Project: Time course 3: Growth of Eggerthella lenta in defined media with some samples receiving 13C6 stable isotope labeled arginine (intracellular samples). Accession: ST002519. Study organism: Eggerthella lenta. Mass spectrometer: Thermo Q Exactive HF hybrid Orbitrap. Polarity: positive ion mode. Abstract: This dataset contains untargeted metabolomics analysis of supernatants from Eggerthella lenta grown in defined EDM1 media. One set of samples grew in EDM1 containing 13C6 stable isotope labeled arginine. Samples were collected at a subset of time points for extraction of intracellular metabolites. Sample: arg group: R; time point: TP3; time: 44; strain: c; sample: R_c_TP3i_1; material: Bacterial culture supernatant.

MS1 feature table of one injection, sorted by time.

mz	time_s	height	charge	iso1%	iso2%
337.1216	180	4.1e4	-	-	-
77.9988	180	3.7e4	-	-	-
214.0560	180	9.3e4	-	-	-
144.9755	180	7.9e4	-	-	-
214.1190	180	7.8e4	-	-	-
196.1529	180	7.3e4	-	-	-
404.3010	180	5.6e4	-	-	-
434.8217	180	5.2e4	-	-	-
99.9692	180	5.2e4	-	-	-
194.1181	180	4.8e4	-	-	-
146.0965	180	3.8e4	-	-	-
198.1769	181	2.6e5	-	-	-
142.9914	181	2.6e5	-	-	-
99.0137	181	5.8e4	-	-	-
407.8240	181	4.0e4	-	-	-
198.1237	181	4.0e4	-	-	-
215.0351	181	3.9e4	-	-	-
151.0967	181	3.8e4	-	-	-
187.9812	181	3.7e4	-	-	-
196.9434	181	3.6e4	-	-	-
271.2747	181	5.0e5	1	21	-
183.9844	181	1.2e5	-	-	-
394.3528	181	4.4e4	-	-	-
182.9758	182	1.8e5	-	-	-
197.1685	182	9.3e4	-	-	-
220.1702	182	6.5e4	-	-	-
449.8146	182	4.6e4	-	-	-
146.1178	182	4.3e4	-	-	-
154.1229	182	3.8e4	-	-	-
245.1143	182	3.7e4	-	-	-
196.1524	182	9.2e4	-	-	-
111.0554	182	4.5e4	-	-	-
273.2536	182	3.9e4	-	-	-
214.1251	183	7.3e4	-	-	-
196.1188	183	7.2e4	-	-	-
110.0601	183	4.7e4	-	-	-
237.2324	183	4.2e4	-	-	-
214.1225	183	7.3e4	-	-	-
214.1368	183	5.1e4	-	-	-
99.9692	183	4.4e4	-	-	-
